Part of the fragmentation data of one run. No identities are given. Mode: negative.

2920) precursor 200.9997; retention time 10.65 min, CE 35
LARGE [> 15 %]: 92.927 / 94.924 / 113.020 / 137.035 / 157.010 / 164.835 / 165.836 / 166.832
SMALL [≤ 15 %]: 65.013 / 93.013 / 111.024 / 153.179 / 163.839 / 165.156 / 171.077 / 174.066 / 183.065 / 200.997

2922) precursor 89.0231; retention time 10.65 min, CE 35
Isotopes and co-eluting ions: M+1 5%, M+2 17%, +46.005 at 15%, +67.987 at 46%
LARGE [> 15 %]: 89.023
SMALL [≤ 15 %]: 71.013 / 87.008

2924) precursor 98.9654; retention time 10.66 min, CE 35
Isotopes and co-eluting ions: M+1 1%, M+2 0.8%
LARGE [> 15 %]: 59.159 / 60.244 / 65.046 / 70.700 / 76.973 / 83.213 / 83.885 / 84.345 / 86.830

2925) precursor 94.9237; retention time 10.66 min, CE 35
LARGE [> 15 %]: 76.969 / 94.924

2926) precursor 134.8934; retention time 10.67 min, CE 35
LARGE [> 15 %]: 134.893
SMALL [≤ 15 %]: 75.007 / 99.924

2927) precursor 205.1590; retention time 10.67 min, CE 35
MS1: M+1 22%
LARGE [> 15 %]: 205.159
SMALL [≤ 15 %]: 57.026 / 86.070 / 128.891 / 144.869 / 146.866 / 175.148 / 201.915

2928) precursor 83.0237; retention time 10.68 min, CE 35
LARGE [> 15 %]: 83.024
SMALL [≤ 15 %]: 55.956 / 56.000 / 65.013 / 73.950 / 75.038 / 75.946

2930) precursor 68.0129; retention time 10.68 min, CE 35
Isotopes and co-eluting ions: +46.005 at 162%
LARGE [> 15 %]: 50.002 / 68.013
SMALL [≤ 15 %]: 64.195 / 64.423

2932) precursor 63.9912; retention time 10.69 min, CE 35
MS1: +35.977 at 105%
LARGE [> 15 %]: 63.991

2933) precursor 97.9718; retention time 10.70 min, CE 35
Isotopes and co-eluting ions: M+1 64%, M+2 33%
LARGE [> 15 %]: 61.987 / 76.014 / 83.014 / 97.970

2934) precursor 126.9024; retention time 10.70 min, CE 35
LARGE [> 15 %]: 126.902
SMALL [≤ 15 %]: 52.394 / 56.714 / 70.215 / 72.834 / 96.395 / 122.035

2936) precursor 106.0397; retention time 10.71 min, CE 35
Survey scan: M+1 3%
LARGE [> 15 %]: 65.013 / 106.040
SMALL [≤ 15 %]: 59.995 / 64.018

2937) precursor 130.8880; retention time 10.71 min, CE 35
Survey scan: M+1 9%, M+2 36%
LARGE [> 15 %]: 130.888
SMALL [≤ 15 %]: 65.013 / 87.044 / 89.013

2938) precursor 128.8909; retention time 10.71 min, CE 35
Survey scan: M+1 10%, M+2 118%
LARGE [> 15 %]: 128.891
SMALL [≤ 15 %]: 85.028

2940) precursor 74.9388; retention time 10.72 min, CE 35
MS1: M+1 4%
LARGE [> 15 %]: 59.966 / 63.924 / 72.992 / 74.939
SMALL [≤ 15 %]: 61.988 / 63.011 / 64.002 / 64.004 / 65.394 / 67.175 / 67.678

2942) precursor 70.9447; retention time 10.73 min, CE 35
LARGE [> 15 %]: 70.945
SMALL [≤ 15 %]: 51.302

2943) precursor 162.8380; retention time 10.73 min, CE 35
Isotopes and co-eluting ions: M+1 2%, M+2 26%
LARGE [> 15 %]: 162.838
SMALL [≤ 15 %]: 119.049 / 121.051

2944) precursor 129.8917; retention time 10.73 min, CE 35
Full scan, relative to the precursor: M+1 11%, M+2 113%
LARGE [> 15 %]: 129.892
SMALL [≤ 15 %]: 65.013 / 76.028 / 82.992 / 89.013 / 101.080 / 106.975

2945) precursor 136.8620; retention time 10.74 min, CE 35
LARGE [> 15 %]: 136.862
SMALL [≤ 15 %]: 63.913 / 78.918 / 93.033 / 99.925 / 122.879 / 128.982

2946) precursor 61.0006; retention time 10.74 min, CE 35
LARGE [> 15 %]: 60.992

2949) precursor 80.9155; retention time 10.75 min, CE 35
LARGE [> 15 %]: 80.916
SMALL [≤ 15 %]: 80.964 / 81.045

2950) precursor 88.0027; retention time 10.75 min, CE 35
LARGE [> 15 %]: 88.003
SMALL [≤ 15 %]: 62.040 / 63.798 / 64.354 / 65.318 / 74.743

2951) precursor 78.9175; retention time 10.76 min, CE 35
LARGE [> 15 %]: 78.918
SMALL [≤ 15 %]: 78.958 / 78.966

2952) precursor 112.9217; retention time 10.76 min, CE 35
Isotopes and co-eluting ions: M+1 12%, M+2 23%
LARGE [> 15 %]: 68.994 / 112.922
SMALL [≤ 15 %]: 93.013

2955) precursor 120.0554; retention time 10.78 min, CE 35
LARGE [> 15 %]: 61.987 / 120.055
SMALL [≤ 15 %]: 53.079 / 53.084 / 53.936 / 63.907 / 65.013

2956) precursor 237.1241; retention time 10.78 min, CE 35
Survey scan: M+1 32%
LARGE [> 15 %]: 237.124
SMALL [≤ 15 %]: 75.953 / 150.128 / 168.852 / 193.134 / 220.832 / 220.843 / 222.946

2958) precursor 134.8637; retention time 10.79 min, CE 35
LARGE [> 15 %]: 134.864
SMALL [≤ 15 %]: 75.008 / 99.925

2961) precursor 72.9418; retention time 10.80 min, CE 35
LARGE [> 15 %]: 72.942
SMALL [≤ 15 %]: 50.419 / 51.017 / 52.238 / 52.263 / 53.019 / 55.279 / 64.529 / 66.566

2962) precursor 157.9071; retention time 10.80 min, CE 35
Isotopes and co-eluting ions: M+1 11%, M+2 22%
LARGE [> 15 %]: 61.987 / 157.907

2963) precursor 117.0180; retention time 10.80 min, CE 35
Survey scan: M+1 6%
LARGE [> 15 %]: 73.028 / 117.018
SMALL [≤ 15 %]: 99.007 / 99.925

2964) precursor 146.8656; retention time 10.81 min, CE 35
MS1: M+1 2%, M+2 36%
LARGE [> 15 %]: 146.866
SMALL [≤ 15 %]: 65.013 / 87.007 / 105.045 / 106.040

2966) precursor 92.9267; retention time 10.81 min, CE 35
LARGE [> 15 %]: 92.927
SMALL [≤ 15 %]: 52.939 / 60.005 / 65.013 / 73.007 / 73.010

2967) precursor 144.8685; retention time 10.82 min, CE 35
LARGE [> 15 %]: 144.869
SMALL [≤ 15 %]: 72.942 / 83.049 / 101.060 / 118.040

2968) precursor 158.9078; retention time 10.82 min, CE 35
LARGE [> 15 %]: 61.987

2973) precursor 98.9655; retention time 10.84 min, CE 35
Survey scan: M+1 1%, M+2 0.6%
LARGE [> 15 %]: 50.577 / 53.705 / 54.815 / 60.248 / 63.825 / 70.267 / 73.219 / 73.336 / 73.359 / 80.871 / 83.868 / 85.240 / 87.962

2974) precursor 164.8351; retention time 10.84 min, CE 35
LARGE [> 15 %]: 164.835
SMALL [≤ 15 %]: 61.987 / 75.007 / 82.040 / 121.028 / 149.008

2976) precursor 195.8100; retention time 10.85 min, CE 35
LARGE [> 15 %]: 160.841 / 195.810

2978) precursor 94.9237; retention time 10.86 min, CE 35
LARGE [> 15 %]: 76.969 / 94.924

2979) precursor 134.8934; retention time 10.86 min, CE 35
LARGE [> 15 %]: 134.893
SMALL [≤ 15 %]: 75.008 / 99.925

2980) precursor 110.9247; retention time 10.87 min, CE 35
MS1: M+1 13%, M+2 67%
LARGE [> 15 %]: 110.925
SMALL [≤ 15 %]: 53.000 / 67.029 / 68.013 / 77.993 / 77.996 / 79.928 / 81.915

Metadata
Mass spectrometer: Q Exactive
Run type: blank
Method: HILIC negative mode DDA
Dataset: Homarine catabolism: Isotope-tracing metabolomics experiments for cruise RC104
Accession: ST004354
